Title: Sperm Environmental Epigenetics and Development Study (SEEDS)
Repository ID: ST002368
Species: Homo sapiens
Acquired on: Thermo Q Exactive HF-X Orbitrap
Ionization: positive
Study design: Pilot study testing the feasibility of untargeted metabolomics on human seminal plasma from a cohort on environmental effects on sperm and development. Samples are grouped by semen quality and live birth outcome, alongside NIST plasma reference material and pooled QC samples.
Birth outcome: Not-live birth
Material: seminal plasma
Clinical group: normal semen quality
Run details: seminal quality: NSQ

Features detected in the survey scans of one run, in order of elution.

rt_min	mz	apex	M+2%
1.05	133.0496	3.3e6	-
1.05	94.5359	3.3e6	-
1.05	90.9477	3.1e6	-
1.05	185.0921	2.2e6	-
1.05	124.0758	1.1e6	-
1.07	190.9637	2.8e7	-
1.07	596.6192	2.5e7	-
1.07	174.9914	2.0e7	-
1.07	373.1716	1.8e7	-
1.07	358.9755	1.7e7	-
1.07	448.4678	1.6e7	-
1.07	145.1336	1.5e7	-
1.07	597.2876	1.3e7	-
1.07	113.0210	1.1e7	-
1.07	368.1668	9.3e6	-
1.07	217.0819	8.3e6	-
1.07	193.0020	8.0e6	-
1.07	265.0229	5.0e6	-
1.07	203.2231	3.1e6	-
1.07	187.0577	3.0e6	-
1.07	119.0179	2.8e6	-
1.07	221.9821	2.5e6	-
1.07	112.0394	2.4e6	-
1.07	208.9743	2.2e6	-
1.07	205.9873	2.1e6	-
1.07	280.9953	2.0e6	-
1.07	207.0176	1.9e6	-
1.07	461.1951	1.8e6	-
1.07	207.9665	1.8e6	-
1.07	185.0421	1.5e6	-
1.07	176.9845	1.1e6	-
1.07	239.0648	9.9e5	-
1.07	108.9583	9.7e5	-
1.07	129.1387	9.1e5	-
1.07	237.0791	8.7e5	-
1.07	438.1717	8.5e5	-
1.07	156.1021	8.2e5	-
1.07	118.9791	8.1e5	-
1.07	175.9768	7.9e5	-
1.09	151.0617	2.6e7	-
1.09	152.0543	2.1e7	-
1.09	98.9842	2.0e7	-
1.09	104.0529	2.0e7	-
1.09	91.0390	8.5e6	-
1.09	178.0863	8.0e6	-
1.09	167.0564	7.7e6	-
1.09	185.0670	6.0e6	-
1.09	262.1396	3.6e6	-
1.09	142.0863	2.9e6	-
1.09	281.6268	2.4e6	-
1.09	301.1294	1.4e6	-
1.09	299.0791	8.4e5	-
1.11	131.0340	1.8e7	-
1.11	161.0101	1.2e7	-
1.11	400.8460	8.0e6	-
1.11	143.0339	4.8e6	-
1.11	215.1389	3.0e6	-
1.11	220.1178	2.9e6	-
1.11	184.0969	2.3e6	-
1.13	406.1454	1.2e7	-
1.13	202.1913	3.7e6	-
1.13	169.0607	2.7e6	-
1.13	208.0604	2.4e6	-
1.13	144.6052	1.5e6	-
1.13	102.1277	1.1e6	-
1.14	437.9725	2.8e7	-
1.14	143.0339	2.5e7	-
1.14	360.6635	1.5e7	-
1.14	230.9900	1.3e7	7
1.14	189.0394	1.3e7	-
1.14	393.9827	1.2e7	-
1.14	253.0664	9.2e6	-
1.14	125.0234	8.8e6	-
1.14	360.9141	8.7e6	-
1.14	280.1389	8.5e6	-
1.14	291.0109	8.2e6	-
1.14	207.0499	6.5e6	-
1.14	101.0234	6.2e6	-
1.14	119.0340	5.7e6	-
1.14	105.0183	5.4e6	-
1.14	161.0445	4.9e6	-
1.14	309.0234	4.7e6	-
1.14	352.0628	4.7e6	-
1.14	115.0026	4.0e6	-
1.14	465.1827	3.7e6	-
1.14	310.1130	3.2e6	-
1.14	153.0182	3.2e6	-
1.14	440.9802	2.3e6	-
1.14	75.0441	2.2e6	-
1.14	435.9772	2.0e6	-
1.14	385.0610	2.0e6	-
1.14	296.1239	2.0e6	-
1.14	528.1229	1.6e6	-
1.14	179.9997	1.4e6	-
1.14	172.1332	1.3e6	-
1.14	433.9782	1.3e6	-
1.14	404.5363	1.2e6	-
1.14	427.0171	1.2e6	-
1.14	442.9762	9.2e5	-
1.14	200.0795	8.0e5	-
1.16	250.1283	1.9e7	-
1.16	247.1287	1.0e7	-
1.16	232.1179	9.5e6	-
1.16	480.5492	7.3e6	-
1.16	362.1702	3.6e6	-
1.16	186.1125	2.9e6	-
1.16	124.0394	1.2e6	-
1.16	214.1073	1.1e6	-
1.19	170.0327	1.8e7	-
1.19	315.4657	1.2e7	-
1.19	185.0306	7.8e6	-
1.19	423.0080	6.1e6	-
1.19	333.1765	3.8e6	-
1.19	615.0353	3.4e6	-
1.19	110.0601	1.6e6	-
1.19	219.0973	9.1e5	-
1.19	227.0222	8.1e5	-
1.19	70.0652	7.9e5	-
1.20	116.0706	2.7e7	-
1.20	392.6780	5.8e6	-
1.20	299.0616	2.7e6	-
1.20	112.0393	2.5e6	-
1.20	392.9288	2.5e6	-
1.20	298.0816	1.7e6	-
1.20	217.0227	1.6e6	-
1.20	431.8813	1.5e6	-
1.20	248.7926	1.3e6	-
1.22	438.9806	2.3e7	-
1.22	158.0165	1.1e7	-
1.22	215.0224	8.2e6	-
1.22	175.1189	7.8e6	-
1.22	408.0463	7.2e6	-
1.22	241.0817	5.2e6	-
1.22	215.0244	2.8e6	-
1.22	214.9970	2.3e6	-
1.22	369.1873	2.0e6	-
1.22	268.0660	2.0e6	-
1.22	189.0049	2.0e6	-
1.22	215.0339	2.0e6	-
1.22	436.9856	1.4e6	-
1.22	407.0304	1.3e6	-
1.22	188.1043	9.9e5	-
1.22	190.0710	9.9e5	-
1.22	127.0866	9.9e5	-
1.22	305.9670	9.8e5	-
1.24	368.6587	1.8e7	-
1.24	391.1824	1.8e7	-
1.24	372.6851	7.3e6	-
1.24	409.0191	5.6e6	-
1.24	428.9778	4.9e6	-
1.24	215.0274	2.0e6	-
1.24	214.9571	1.3e6	-
1.24	426.9823	8.0e5	-
1.24	345.6560	7.9e5	-
1.27	394.6445	1.3e7	-
1.27	106.0499	7.7e6	-
1.27	280.0902	5.6e6	-
1.27	245.0767	5.0e6	-
1.27	172.0968	2.7e6	-
1.27	291.0820	1.6e6	-
1.27	134.0449	1.5e6	-
1.27	313.0639	1.2e6	-
1.27	302.0870	8.6e5	-
1.27	227.0662	8.0e5	-
1.28	138.0429	1.9e7	-
1.28	159.0277	1.9e7	-
1.28	319.1398	6.8e6	-
1.28	357.8195	6.1e6	-
1.28	292.9587	5.8e6	-
1.28	276.9865	4.4e6	-
1.28	302.0980	4.3e6	-
1.28	246.1335	3.5e6	-
1.28	139.0501	3.2e6	-
1.28	225.0429	2.1e6	-
1.28	137.0153	1.3e6	-
1.28	134.0050	1.1e6	-
1.28	264.9639	8.5e5	-
1.28	236.1492	8.3e5	-
1.30	136.0758	2.0e7	-
1.30	396.1511	1.8e7	-
1.30	91.0543	3.5e6	-
1.30	291.9509	3.1e6	-
1.30	401.1777	1.5e6	-
1.30	113.0233	1.4e6	-
1.32	338.9055	9.0e6	-
1.32	339.1562	5.0e6	-
1.32	203.0526	2.8e6	-
1.32	99.0441	2.1e6	-
1.32	253.1157	1.3e6	-
1.32	130.9653	1.1e6	-
1.32	226.0685	1.1e6	-
1.32	190.9638	7.7e5	-
1.34	223.0636	2.1e7	-
1.34	251.1243	1.6e7	-
1.34	259.0923	9.1e6	-
1.34	350.4807	5.4e6	-
1.34	451.5385	5.1e6	-
1.34	132.0542	2.3e6	-
1.34	131.0471	1.2e6	-
1.34	230.1581	1.0e6	-
